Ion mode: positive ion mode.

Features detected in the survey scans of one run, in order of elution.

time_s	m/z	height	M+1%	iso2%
2325	708.436	1.1e4	-	-
2325	850.525	9.2e3	-	-
2327	1118.649	2.7e4	-	-
2327	1102.638	9.8e3	-	-
2329	726.493	1.0e4	-	-
2331	478.292	4.9e4	36	-
2331	249.206	2.2e4	-	-
2331	833.500	2.2e4	81	-
2331	117.589	1.3e4	-	-
2333	253.086	2.9e4	-	-
2333	1104.706	1.3e4	-	-
2333	712.488	1.2e4	-	-
2335	710.470	1.4e4	-	-
2335	224.185	1.1e4	-	-
2337	1119.766	1.2e4	-	-
2339	189.015	1.4e4	-	-
2339	1319.766	9.8e3	-	-
2340	189.018	1.6e4	-	-
2340	345.282	1.3e4	-	-
2340	198.185	9.5e3	-	-
2342	541.281	2.8e4	-	-
2342	382.029	2.8e4	-	-
2342	711.463	1.2e4	-	-
2342	376.287	9.8e3	-	-
2344	253.086	3.7e4	-	-
2344	559.363	1.4e4	-	-
2344	811.904	8.7e3	-	-
2344	341.250	8.7e3	-	-
2346	188.019	2.4e4	-	-
2346	598.490	1.0e4	-	-
2346	304.645	9.0e3	-	-
2348	249.206	2.1e4	-	-
2348	309.997	1.7e4	-	-
2348	688.491	1.2e4	-	-
2348	540.602	1.1e4	-	-
2348	1101.768	1.0e4	-	-
2348	685.496	1.0e4	-	-
2348	223.493	9.2e3	-	-
2350	1101.617	1.5e4	-	-
2350	304.646	1.1e4	-	-
2350	746.506	1.0e4	-	-
2354	389.111	1.1e4	-	-
2354	304.636	1.1e4	-	-
2354	575.503	9.2e3	-	-
2356	834.522	5.6e4	-	-
2356	709.467	2.4e4	-	-
2358	117.589	1.6e4	-	-
2358	610.211	1.1e4	-	-
2358	696.468	1.1e4	-	-
2358	707.449	8.8e3	-	-
2360	345.282	1.2e4	-	-
2360	223.496	1.2e4	-	-
2360	740.522	1.0e4	-	-
2362	711.484	2.2e4	-	-
2362	631.397	1.3e4	-	-
2362	640.285	1.0e4	-	-
2362	561.841	9.4e3	-	-
2364	309.997	1.8e4	-	-
2364	728.509	1.2e4	-	-
2364	836.523	1.1e4	-	-
2364	376.021	1.0e4	-	-
2366	189.015	1.3e4	-	-
2368	266.232	4.0e4	-	-
2368	541.281	3.4e4	-	-
2368	380.038	2.0e4	-	-
2368	672.468	1.2e4	-	-
2370	117.590	1.2e4	-	-
2370	811.902	8.8e3	-	-
2372	377.046	1.2e4	-	-
2372	612.289	9.5e3	-	-
2373	378.018	9.5e3	-	-
2373	378.048	9.5e3	-	-
2373	767.486	9.0e3	-	-
2375	189.018	1.5e4	-	-
2375	812.421	1.1e4	-	-
2377	712.487	1.4e4	-	-
2377	746.505	1.1e4	-	-
2379	253.086	2.7e4	-	-
2379	188.019	2.3e4	-	-
2379	339.345	2.0e4	-	-
2379	1118.764	1.4e4	-	-
2379	1124.722	1.4e4	-	-
2379	1164.650	1.1e4	-	-
2381	726.346	1.2e4	-	-
2381	1118.793	1.2e4	-	-
2383	1102.631	1.4e4	-	-
2383	708.436	9.0e3	-	-
2385	541.281	2.9e4	-	-
2385	380.038	2.3e4	-	-
2385	480.157	1.7e4	-	-
2385	376.021	1.3e4	-	-
2389	382.029	3.0e4	-	-
2389	188.019	2.3e4	-	-
2389	253.086	2.3e4	-	-
2389	117.589	1.2e4	-	-
2389	343.266	1.1e4	-	-
2389	633.412	9.1e3	-	-
2391	189.018	1.5e4	-	-
2391	1101.736	1.3e4	-	-
2391	224.186	1.0e4	-	-
